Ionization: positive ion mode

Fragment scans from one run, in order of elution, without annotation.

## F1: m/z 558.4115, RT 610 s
S (40-100%): 558.409
W (0-10%): 193.091; 217.101; 227.028; 255.068; 261.120; 383.144; 555.365; 556.391; 556.889

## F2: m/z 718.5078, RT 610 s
S (40-100%): 715.482; 715.822; 716.152; 716.488
M (10-40%): 214.135; 302.206; 716.818; 716.990; 718.506
W (0-10%): 194.123

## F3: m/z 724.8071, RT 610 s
S (40-100%): 685.439
M (10-40%): 686.440; 720.992; 724.816
W (0-10%): 215.145; 273.184; 551.320; 687.449; 721.502; 722.738

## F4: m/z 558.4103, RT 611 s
S (40-100%): 558.409
W (0-10%): 158.975; 173.073; 236.935; 281.307; 369.203; 515.230; 535.029; 556.285; 556.409

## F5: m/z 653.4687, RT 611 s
S (40-100%): 653.470
M (10-40%): 649.121; 649.930; 650.449; 650.927; 651.452
W (0-10%): 123.078; 203.049; 228.807; 651.500

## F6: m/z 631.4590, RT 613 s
S (40-100%): 631.455
M (10-40%): 132.992; 329.218; 342.982; 350.355; 628.932
W (0-10%): 369.163; 550.990; 586.998; 609.416

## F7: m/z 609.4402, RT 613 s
S (40-100%): 609.443
M (10-40%): 173.075; 193.006; 606.314; 606.430; 607.887
W (0-10%): 123.037; 164.927; 214.121; 326.827

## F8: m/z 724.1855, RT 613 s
S (40-100%): 685.436; 686.432
M (10-40%): 118.974; 551.332; 641.448; 713.382; 720.824; 721.003; 721.453; 721.493

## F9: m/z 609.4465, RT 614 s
S (40-100%): 609.443
W (0-10%): 261.114; 276.031; 440.978; 476.929; 520.019; 524.274; 536.057; 607.430; 607.928

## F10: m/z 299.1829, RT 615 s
S (40-100%): 299.184
M (10-40%): 184.889
W (0-10%): 192.981; 193.155; 253.177; 257.183; 282.276; 283.161; 284.070; 297.187

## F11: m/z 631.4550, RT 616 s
S (40-100%): 631.459
M (10-40%): 181.081; 296.894; 628.439; 628.935; 629.431
W (0-10%): 217.113; 234.023; 267.193; 299.722

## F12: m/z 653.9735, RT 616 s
S (40-100%): 652.468; 653.967
M (10-40%): 171.065; 265.973; 283.263; 286.863; 588.967; 650.946; 651.420; 652.295

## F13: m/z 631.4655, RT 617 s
S (40-100%): 631.456
M (10-40%): 564.288
W (0-10%): 155.053; 198.998; 343.336; 367.107; 463.095; 467.190; 628.757; 629.895

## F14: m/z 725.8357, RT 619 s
S (40-100%): 725.832
M (10-40%): 685.432; 686.437
W (0-10%): 214.135; 234.115; 258.161; 579.631; 670.462; 709.780; 723.841

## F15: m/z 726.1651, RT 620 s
S (40-100%): 726.169
M (10-40%): 505.337; 685.443; 686.435
W (0-10%): 219.123; 247.828; 414.264; 687.451; 714.569; 724.013

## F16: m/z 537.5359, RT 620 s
S (40-100%): 282.277; 537.539
M (10-40%): 132.988; 299.305
W (0-10%): 281.291; 282.125; 283.281; 300.310; 535.289; 535.354

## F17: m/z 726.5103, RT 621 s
S (40-100%): 726.508
M (10-40%): 685.439; 686.431; 723.508; 724.176; 724.497
W (0-10%): 692.084; 699.967; 724.384; 724.649

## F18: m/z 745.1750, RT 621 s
S (40-100%): 745.175
M (10-40%): 233.181; 447.309; 630.717; 720.815; 725.823; 737.489; 742.723; 743.488; 743.531

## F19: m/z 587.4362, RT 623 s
S (40-100%): 587.435
M (10-40%): 86.097; 282.281; 530.988; 585.380
W (0-10%): 169.002; 182.968; 291.132; 313.178; 585.001

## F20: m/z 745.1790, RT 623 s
S (40-100%): 745.171
M (10-40%): 321.716; 486.340; 524.323; 677.161; 726.169; 742.507; 743.183; 743.385; 743.509

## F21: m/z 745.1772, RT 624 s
S (40-100%): 745.178
M (10-40%): 233.176; 725.494; 726.171; 726.497; 742.507; 743.502
W (0-10%): 99.091; 233.016; 515.336

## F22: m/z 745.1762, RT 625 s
S (40-100%): 745.179
M (10-40%): 725.826; 743.515
W (0-10%): 115.074; 302.223; 428.019; 479.656; 691.852; 725.504; 743.386

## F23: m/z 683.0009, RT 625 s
S (40-100%): 125.024; 217.104; 271.227; 324.216; 393.196; 613.043; 637.955; 680.470; 681.040; 681.468

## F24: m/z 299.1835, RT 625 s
S (40-100%): 299.180
W (0-10%): 90.977; 131.094; 170.028; 231.053; 231.976; 232.066; 256.911

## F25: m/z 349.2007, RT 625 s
S (40-100%): 90.978; 99.042; 177.009; 193.076; 237.106; 251.128; 256.063; 263.174; 347.185; 347.222

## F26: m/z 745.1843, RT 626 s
S (40-100%): 745.184
M (10-40%): 725.492
W (0-10%): 309.166; 325.221; 692.218; 720.843; 724.843; 743.005; 743.230; 743.506

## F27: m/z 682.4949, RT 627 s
S (40-100%): 682.492
M (10-40%): 243.123; 252.272; 393.186; 546.903; 679.468; 679.805; 680.018; 680.465; 680.965

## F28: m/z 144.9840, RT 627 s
S (40-100%): 121.966
M (10-40%): 131.960; 144.984
W (0-10%): 115.965; 122.972; 123.964; 133.957

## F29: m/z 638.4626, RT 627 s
S (40-100%): 638.465
M (10-40%): 609.441
W (0-10%): 85.101; 123.117; 468.994; 487.216; 492.023; 627.674; 634.908; 636.933

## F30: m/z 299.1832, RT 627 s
S (40-100%): 299.184
M (10-40%): 252.085; 253.198
W (0-10%): 106.086; 156.993; 211.123; 231.058; 269.043; 283.171; 293.088

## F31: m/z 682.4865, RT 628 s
S (40-100%): 682.493
M (10-40%): 200.954; 235.001; 251.087; 261.141; 511.008; 609.970; 679.461; 680.463; 680.724

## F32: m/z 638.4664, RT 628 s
S (40-100%): 638.462
W (0-10%): 139.084; 219.060; 275.036; 449.153; 624.453; 634.915; 635.456; 636.473; 636.823

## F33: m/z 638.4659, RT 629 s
S (40-100%): 638.466
W (0-10%): 175.126; 233.229; 329.017; 331.025; 420.284; 609.446; 614.761; 635.424; 635.515

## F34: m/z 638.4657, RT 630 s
S (40-100%): 638.468
W (0-10%): 85.105; 227.240; 270.221; 307.241; 447.230; 471.223; 635.475; 636.414; 636.445

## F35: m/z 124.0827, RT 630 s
S (40-100%): 124.087
W (0-10%): 83.063; 84.058
